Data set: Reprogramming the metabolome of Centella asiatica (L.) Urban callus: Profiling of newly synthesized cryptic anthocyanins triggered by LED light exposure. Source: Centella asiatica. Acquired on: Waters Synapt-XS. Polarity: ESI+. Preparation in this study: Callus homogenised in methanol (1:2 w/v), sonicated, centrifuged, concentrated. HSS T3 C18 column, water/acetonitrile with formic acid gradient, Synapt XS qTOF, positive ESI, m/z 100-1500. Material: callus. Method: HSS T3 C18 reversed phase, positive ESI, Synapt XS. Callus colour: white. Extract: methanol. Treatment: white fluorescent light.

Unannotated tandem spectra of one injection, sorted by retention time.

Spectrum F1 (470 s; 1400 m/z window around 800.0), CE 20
m/z 213.1203 [5396]; 213.1265 [6113]; 287.0624 [10000]; 287.0952 [2302]; 305.0720 [4963]; 305.0858 [5542]; 305.1004 [4316]

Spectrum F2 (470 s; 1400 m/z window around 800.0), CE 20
m/z 287.0422 [4250]; 287.0743 [10000]

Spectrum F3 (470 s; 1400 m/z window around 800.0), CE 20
m/z 287.0642 [10000]; 287.0898 [3738]; 305.0617 [1010]; 305.0754 [5049]; 305.0834 [7373]; 305.1104 [4041]

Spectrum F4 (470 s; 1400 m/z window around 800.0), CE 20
m/z 287.0454 [2751]; 287.0647 [10000]

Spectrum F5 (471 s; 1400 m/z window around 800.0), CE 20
m/z 287.0560 [10000]; 287.0704 [10000]; 287.0963 [7256]

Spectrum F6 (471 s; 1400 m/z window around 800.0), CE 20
m/z 287.0518 [3967]; 287.0635 [7300]; 287.0757 [10000]

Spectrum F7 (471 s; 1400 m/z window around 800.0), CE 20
m/z 229.1671 [7104]; 287.0721 [10000]; 305.0602 [4124]; 305.0831 [6143]

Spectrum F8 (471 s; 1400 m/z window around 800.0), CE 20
m/z 229.1679 [10000]; 287.0489 [1844]; 287.0703 [7866]

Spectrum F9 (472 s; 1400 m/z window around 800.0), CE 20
m/z 229.1702 [10000]; 287.0684 [5225]; 287.0826 [6035]; 287.1018 [1621]; 305.0811 [4685]; 305.0963 [2974]

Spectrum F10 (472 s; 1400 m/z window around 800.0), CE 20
m/z 229.1695 [10000]; 287.0518 [2339]; 287.0640 [7417]; 287.0742 [3467]

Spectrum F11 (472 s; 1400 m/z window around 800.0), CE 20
m/z 229.1711 [10000]; 287.0515 [2903]; 287.0737 [9570]

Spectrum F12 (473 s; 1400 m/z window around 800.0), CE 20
m/z 308.0954 [10000]

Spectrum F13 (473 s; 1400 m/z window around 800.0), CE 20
m/z 287.0587 [5762]; 287.0687 [10000]; 287.0815 [8477]

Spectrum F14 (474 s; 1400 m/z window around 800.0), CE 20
m/z 213.1364 [10000]; 213.1436 [5132]; 287.0752 [8140]; 287.0972 [2654]

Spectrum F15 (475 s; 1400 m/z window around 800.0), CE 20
m/z 287.0634 [10000]; 287.0826 [6152]

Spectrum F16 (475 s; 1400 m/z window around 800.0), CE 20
m/z 261.1350 [10000]

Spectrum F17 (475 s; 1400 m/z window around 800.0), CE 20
m/z 287.0680 [10000]; 287.0795 [7705]

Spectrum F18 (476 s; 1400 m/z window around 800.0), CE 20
m/z 261.1281 [6904]; 261.1407 [10000]; 287.0720 [5117]; 287.0763 [7617]; 287.0952 [3452]

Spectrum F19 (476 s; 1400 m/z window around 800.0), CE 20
m/z 261.1365 [10000]

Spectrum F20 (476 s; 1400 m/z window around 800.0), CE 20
m/z 261.1341 [10000]

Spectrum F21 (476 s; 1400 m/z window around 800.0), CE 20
m/z 119.1191 [10000]

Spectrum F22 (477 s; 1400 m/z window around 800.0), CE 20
m/z 213.1372 [10000]

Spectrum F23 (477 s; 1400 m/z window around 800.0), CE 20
m/z 261.1116 [10000]

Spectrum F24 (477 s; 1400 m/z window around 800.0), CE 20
m/z 119.1156 [10000]; 287.0641 [6108]; 287.0759 [3894]

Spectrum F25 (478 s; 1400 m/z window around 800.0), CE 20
m/z 213.1261 [2573]; 213.1364 [10000]

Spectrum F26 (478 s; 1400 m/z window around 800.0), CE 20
m/z 308.0903 [10000]; 308.1117 [6616]

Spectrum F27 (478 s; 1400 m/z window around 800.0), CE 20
m/z 287.0422 [4431]; 287.0579 [7847]; 287.0706 [10000]

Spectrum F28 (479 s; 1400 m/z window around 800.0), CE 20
m/z 308.1096 [10000]

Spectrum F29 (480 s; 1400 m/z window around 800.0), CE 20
m/z 308.0924 [5122]; 308.1153 [10000]

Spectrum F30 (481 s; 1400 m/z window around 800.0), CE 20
m/z 213.1324 [10000]

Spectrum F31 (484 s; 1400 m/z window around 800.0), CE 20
m/z 163.0795 [8022]; 163.0851 [10000]

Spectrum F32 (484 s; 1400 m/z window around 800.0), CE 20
m/z 163.0910 [10000]

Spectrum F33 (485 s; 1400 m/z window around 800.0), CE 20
m/z 213.1320 [10000]; 213.1444 [7798]

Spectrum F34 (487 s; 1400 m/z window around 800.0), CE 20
m/z 213.1414 [10000]

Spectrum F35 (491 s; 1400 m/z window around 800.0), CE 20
m/z 213.1317 [4260]; 213.1404 [10000]

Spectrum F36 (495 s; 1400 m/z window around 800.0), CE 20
m/z 213.1196 [7100]; 213.1334 [10000]

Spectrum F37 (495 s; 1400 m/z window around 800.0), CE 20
m/z 308.1021 [10000]

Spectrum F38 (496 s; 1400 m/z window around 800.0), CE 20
m/z 308.0943 [10000]; 308.1102 [5781]

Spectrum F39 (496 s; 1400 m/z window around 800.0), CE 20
m/z 181.1079 [9478]; 181.1136 [9478]; 281.1655 [10000]; 308.0834 [4895]; 308.1077 [8960]

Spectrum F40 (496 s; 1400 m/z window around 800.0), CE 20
m/z 308.1104 [10000]
